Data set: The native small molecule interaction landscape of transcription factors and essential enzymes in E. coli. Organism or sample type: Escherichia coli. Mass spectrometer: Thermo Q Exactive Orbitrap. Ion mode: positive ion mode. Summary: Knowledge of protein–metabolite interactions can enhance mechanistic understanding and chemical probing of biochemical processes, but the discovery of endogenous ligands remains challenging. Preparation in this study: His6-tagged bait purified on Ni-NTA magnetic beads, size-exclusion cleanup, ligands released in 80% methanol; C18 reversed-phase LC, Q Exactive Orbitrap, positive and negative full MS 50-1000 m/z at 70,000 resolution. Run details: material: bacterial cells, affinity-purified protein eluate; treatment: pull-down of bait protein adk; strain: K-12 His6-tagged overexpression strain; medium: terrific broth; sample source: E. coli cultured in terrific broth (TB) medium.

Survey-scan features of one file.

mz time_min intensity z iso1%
120.138 1.98 7.4e4 - -
140.083 2.01 8.1e4 - -
388.802 2.01 5.4e4 - -
580.811 2.01 5.2e4 - -
494.767 2.01 4.2e4 - -
260.885 2.01 3.9e4 - -
261.883 2.01 3.9e4 - -
328.865 2.03 8.7e4 - -
222.086 2.03 5.1e4 - -
236.868 2.03 4.0e4 - -
228.909 2.07 1.0e5 - -
354.894 2.09 3.4e4 - -
235.331 2.11 7.9e4 - -
180.903 2.11 4.4e4 - -
134.117 2.11 3.5e4 - -
152.070 2.11 3.2e4 - -
222.889 2.13 4.1e4 - -
608.777 2.13 3.5e4 - -
155.920 2.16 8.0e4 - -
146.153 2.16 3.9e4 - -
165.131 2.16 2.6e4 - -
261.883 2.18 3.4e4 - -
139.987 2.20 3.6e4 - -
318.008 2.20 3.1e4 - -
154.922 2.22 6.4e4 - -
222.962 2.22 4.0e4 - -
198.039 2.22 4.0e4 - -
603.952 2.24 3.5e4 - -
156.918 2.28 2.9e4 - -
258.223 2.30 6.2e4 - -
476.007 2.30 3.0e4 - -
237.865 2.30 2.9e4 - -
282.021 2.35 4.3e4 - -
122.096 2.35 3.4e4 - -
224.257 2.35 2.8e4 - -
1391.370 2.37 3.8e4 - -
202.975 2.37 2.1e4 - -
116.962 2.39 8.5e4 - -
220.894 2.39 7.0e4 - -
221.892 2.39 5.9e4 - -
238.245 2.39 5.0e4 - -
218.045 2.39 4.6e4 - -
117.986 2.39 3.0e4 - -
143.154 2.39 2.8e4 - -
235.140 2.41 7.1e4 - -
162.148 2.41 3.1e4 - -
195.066 2.41 2.2e4 - -
464.882 2.43 3.5e4 - -
200.862 2.43 3.2e4 - -
202.068 2.43 2.6e4 - -
126.127 2.45 1.0e5 - -
493.407 2.45 7.6e4 - -
263.069 2.45 3.9e4 - -
265.365 2.48 1.1e5 - -
217.048 2.48 1.1e5 - -
480.855 2.48 3.8e4 - -
198.039 2.48 3.5e4 - -
709.185 2.50 5.9e4 - -
180.903 2.50 4.6e4 - -
134.117 2.50 4.4e4 - -
261.073 2.54 8.2e4 - -
242.028 2.56 6.9e4 - -
117.959 2.56 4.5e4 - -
326.858 2.58 5.2e4 - -
261.883 2.58 3.5e4 - -
363.197 2.58 3.1e4 - -
216.050 2.60 9.4e4 - -
111.092 2.60 3.8e4 - -
224.257 2.63 3.9e4 - -
260.885 2.63 3.9e4 - -
116.107 2.67 2.8e4 - -
199.073 2.69 1.1e5 - -
217.084 2.69 4.5e4 - -
414.033 2.69 3.9e4 - -
302.228 2.69 3.7e4 - -
552.809 2.69 3.4e4 - -
115.964 2.71 9.0e4 - -
200.980 2.71 5.9e4 - -
192.052 2.71 5.0e4 - -
603.952 2.71 4.6e4 - -
222.086 2.71 3.3e4 - -
222.889 2.71 3.3e4 - -
338.009 2.71 3.1e4 - -
619.926 2.71 2.6e4 - -
279.084 2.73 7.2e4 - -
298.017 2.73 6.4e4 - -
322.171 2.73 4.5e4 - -
180.101 2.73 4.2e4 - -
159.149 2.73 3.2e4 - -
156.990 2.75 1.2e5 - -
293.172 2.75 9.9e4 - -
158.986 2.75 6.7e4 - -
473.970 2.75 5.2e4 - -
204.246 2.75 4.0e4 - -
575.111 2.75 3.9e4 - -
233.043 2.77 4.1e4 - -
295.168 2.77 3.6e4 - -
258.023 2.80 4.8e4 - -
157.988 2.82 1.1e5 - -
132.138 2.86 6.8e4 - -
241.231 2.86 5.8e4 - -
201.069 2.88 3.9e4 - -
158.076 2.88 3.9e4 - -
877.818 2.92 4.1e4 - -
203.242 2.95 9.8e4 - -
186.221 2.95 7.3e4 - -
176.057 2.97 3.5e4 - -
219.085 2.97 3.2e4 - -
306.857 3.01 4.1e4 - -
364.189 3.03 6.6e4 - -
118.259 3.03 3.0e4 - -
111.092 3.05 2.8e4 - -
407.998 3.07 4.6e4 - -
187.113 3.10 3.2e4 - -
158.076 3.12 4.7e4 - -
180.101 3.12 4.4e4 - -
130.957 3.12 4.2e4 - -
216.050 3.12 4.0e4 - -
338.009 3.14 4.7e4 - -
141.102 3.22 1.2e5 - -
117.986 3.22 3.9e4 - -
118.150 3.22 3.4e4 - -
129.957 3.24 4.4e4 - -
329.246 3.24 4.4e4 - -
235.143 3.27 8.5e4 - -
255.219 3.27 5.9e4 - -
152.070 3.29 3.3e4 - -
541.978 3.29 3.0e4 - -
476.007 3.31 4.0e4 - -
314.902 3.31 3.5e4 - -
117.959 3.31 3.4e4 - -
180.101 3.33 4.3e4 - -
139.988 3.35 4.1e4 - -
151.131 3.37 3.6e4 - -
118.259 3.37 3.6e4 - -
235.139 3.39 8.0e4 - -
402.295 3.39 5.2e4 - -
681.074 3.39 3.2e4 - -
183.185 3.42 1.0e5 - -
265.137 3.42 8.8e4 - -
669.924 3.42 2.8e4 - -
118.091 3.48 7.0e4 - -
226.904 3.48 5.0e4 - -
372.285 3.50 8.1e4 - -
200.219 3.52 7.4e4 - -
368.006 3.52 4.9e4 - -
186.911 3.52 3.9e4 - -
152.070 3.52 3.0e4 - -
194.117 3.54 3.5e4 - -
137.115 3.56 6.1e4 - -
203.242 3.61 7.3e4 - -
380.873 3.61 6.4e4 - -
125.113 3.61 5.5e4 - -
261.073 3.61 3.4e4 - -
224.257 3.63 4.1e4 - -
446.845 3.63 4.1e4 - -
877.818 3.65 4.2e4 - -
118.259 3.65 3.3e4 - -
158.986 3.69 3.6e4 - -
252.119 3.71 8.7e4 - -
164.143 3.71 3.7e4 - -
255.219 3.73 4.8e4 - -
414.033 3.73 4.6e4 - -
144.138 3.76 4.8e4 - -
226.904 3.76 3.7e4 - -
407.998 3.78 3.1e4 - -
329.244 3.80 5.7e4 - -
265.137 3.82 8.8e4 - -
324.169 3.82 4.2e4 - -
1391.373 3.84 5.9e4 - -
709.185 3.86 5.8e4 - -
139.987 3.91 3.6e4 - -
235.143 3.95 8.4e4 - -
380.873 3.95 5.6e4 - -
497.989 3.97 9.7e4 - -
255.219 3.99 6.4e4 - -
125.113 3.99 5.1e4 - -
118.093 3.99 3.2e4 - -
235.332 4.01 1.1e5 - -
118.259 4.01 3.9e4 - -
232.087 4.01 3.8e4 - -
368.006 4.03 4.0e4 - -
293.173 4.05 5.0e4 - -
164.929 4.08 5.0e4 - -
241.231 4.10 6.1e4 - -
158.985 4.10 5.0e4 - -
118.020 4.10 3.6e4 - -
192.052 4.12 3.4e4 - -
531.148 4.14 7.7e4 - -
659.093 4.14 4.3e4 - -
877.818 4.18 4.5e4 - -
235.142 4.20 1.2e5 - -
326.053 4.20 1.0e5 - -
341.995 4.20 4.7e4 - -
112.073 4.22 3.3e4 - -
553.129 4.25 9.5e4 - -
144.138 4.25 5.2e4 - -
603.952 4.25 4.4e4 - -
184.888 4.27 5.6e4 - -
181.130 4.29 6.7e4 - -
187.113 4.29 3.2e4 - -
295.236 4.31 5.2e4 - -
520.291 4.35 4.8e4 - -
132.138 4.37 5.6e4 - -
169.133 4.42 4.9e4 - -
380.874 4.46 3.6e4 - -
202.216 4.48 6.7e4 - -
520.291 4.50 4.7e4 - -
224.257 4.54 3.8e4 - -
509.140 4.57 6.3e4 - -
404.179 4.59 5.7e4 - -
321.167 4.65 5.0e4 - -
575.111 4.67 7.0e4 - -
341.996 4.69 4.9e4 - -
164.143 4.71 1.1e5 - -
367.148 4.71 5.5e4 - -
877.818 4.74 4.6e4 - -
370.042 4.76 6.1e4 - -
324.169 4.80 5.5e4 - -
242.284 4.80 3.9e4 - -
232.087 4.82 4.6e4 - -
118.020 4.82 3.4e4 - -
235.336 4.84 1.1e5 - -
293.243 4.86 8.9e4 - -
255.219 4.86 5.4e4 - -
120.131 4.88 3.8e4 - -
183.185 4.88 3.8e4 - -
126.127 4.91 4.6e4 - -
329.246 4.93 5.6e4 - -
235.139 4.95 9.4e4 - -
575.111 4.95 4.1e4 - -
164.929 4.95 3.7e4 - -
202.216 4.95 3.2e4 - -
341.996 4.97 4.9e4 - -
180.101 4.97 4.6e4 - -
137.115 4.99 7.4e4 - -
404.179 4.99 6.1e4 - -
192.174 5.01 8.6e4 - -
199.216 5.01 4.8e4 - -
292.180 5.03 8.5e4 - -
118.225 5.03 4.0e4 - -
364.187 5.03 3.9e4 - -
132.138 5.05 6.9e4 - -
152.070 5.05 3.9e4 - -
317.210 5.16 6.1e4 - -
377.178 5.16 5.8e4 - -
324.169 5.18 6.0e4 - -
265.366 5.22 9.8e4 - -
381.190 5.22 6.7e4 - -
240.221 5.25 6.6e4 - -
300.264 5.27 1.2e5 - -
397.137 5.27 9.9e4 - -
183.149 5.27 9.4e4 - -
877.817 5.29 5.0e4 - -
342.197 5.33 7.2e4 - -
419.118 5.35 5.9e4 - -
317.218 5.35 4.0e4 - -
204.251 5.37 7.3e4 - -
709.184 5.37 5.4e4 - -
132.138 5.41 6.4e4 - -
180.101 5.46 5.2e4 - -
364.187 5.46 4.6e4 - -
459.111 5.50 6.6e4 - -
160.133 5.52 7.4e4 - -
184.888 5.54 5.0e4 - -
118.225 5.54 4.8e4 - -
224.881 5.56 4.2e4 - -
509.140 5.60 6.7e4 - -
224.257 5.60 4.1e4 - -
274.909 5.63 1.1e5 - -
218.189 5.67 6.6e4 - -
232.087 5.67 6.3e4 - -
168.945 5.69 1.2e5 - -
208.938 5.71 9.4e4 - -
234.917 5.71 9.3e4 - -
432.017 5.73 8.3e4 - -
202.216 5.73 5.1e4 - -
453.228 5.73 4.3e4 - -
181.131 5.75 8.3e4 - -
265.359 5.75 7.1e4 - -
186.221 5.75 6.4e4 - -
877.818 5.75 5.7e4 - -
118.259 5.75 5.1e4 - -
525.082 5.77 6.5e4 - -
352.032 5.80 6.8e4 - -
553.130 5.80 6.4e4 - -
392.024 5.82 1.0e5 - -
341.996 5.82 6.0e4 - -
197.164 5.82 5.0e4 - -
531.148 5.84 9.6e4 - -
1067.416 5.84 7.7e4 - -
326.053 5.84 7.5e4 - -
156.990 5.84 4.8e4 - -
242.283 5.86 8.2e4 - -
329.246 5.88 7.4e4 - -
240.221 5.88 5.6e4 - -
575.111 5.88 5.2e4 - -
302.034 5.96 5.6e4 - -
404.179 5.99 6.1e4 - -
381.190 6.01 4.5e4 - -
480.298 6.03 1.0e5 - -
137.115 6.03 6.3e4 - -
118.225 6.03 4.8e4 - -
536.233 6.07 9.0e4 - -
204.251 6.07 8.7e4 - -
514.252 6.13 4.2e4 - -
324.169 6.20 7.1e4 - -
516.316 6.24 7.0e4 - -
317.219 6.24 6.9e4 - -
132.138 6.24 5.4e4 - -
400.109 6.28 4.0e4 - -
209.201 6.41 1.0e5 - -
323.181 6.45 7.3e4 - -
240.221 6.47 5.7e4 - -
403.176 6.51 7.5e4 - -
483.381 6.53 9.6e4 - -
218.189 6.53 9.6e4 - -
118.093 6.53 7.3e4 - -
445.125 6.53 7.0e4 - -
118.020 6.53 6.7e4 - -
400.109 6.59 9.5e4 - -
118.151 6.59 9.2e4 - -
298.215 6.59 5.8e4 - -
474.333 6.61 1.0e5 - -
397.137 6.65 1.1e5 - -
368.151 6.65 9.8e4 - -
367.136 6.65 7.0e4 - -
121.130 6.70 9.8e4 - -
802.542 6.74 7.4e4 - -
362.132 6.76 9.5e4 - -
359.134 6.76 7.4e4 - -
514.252 6.76 5.3e4 - -
265.361 6.86 8.8e4 - -
234.085 6.88 7.2e4 - -
533.397 6.88 7.0e4 - -
594.375 6.90 1.0e5 - -
397.110 6.90 9.3e4 - -
403.109 7.03 1.1e5 - -
121.130 7.03 7.9e4 - -
877.816 7.07 8.8e4 - -
118.225 7.11 1.0e5 - -
118.259 7.13 1.1e5 - -
180.101 7.13 9.8e4 - -
294.178 7.15 9.8e4 - -
118.154 7.23 1.0e5 - -
117.986 7.25 1.2e5 - -
265.134 7.25 1.1e5 - -
240.221 7.27 1.1e5 - -
203.243 7.29 9.2e4 - -
118.020 7.31 1.0e5 - -
121.130 7.33 8.7e4 - -
516.316 7.47 9.9e4 - -
156.078 7.51 8.2e4 - -
424.264 7.55 1.1e5 - -
131.154 7.58 1.2e5 - -
118.094 7.74 1.2e5 - -
241.230 7.76 1.2e5 - -
405.277 7.76 1.1e5 - -
1377.017 7.82 1.0e5 - -
503.386 7.82 9.5e4 - -
118.225 8.02 1.2e5 - -
240.222 8.06 1.2e5 - -
118.020 8.08 1.1e5 - -
121.130 8.10 8.5e4 - -
199.216 8.22 9.4e4 - -
118.082 8.28 1.1e5 - -
105.138 8.46 1.1e5 - -
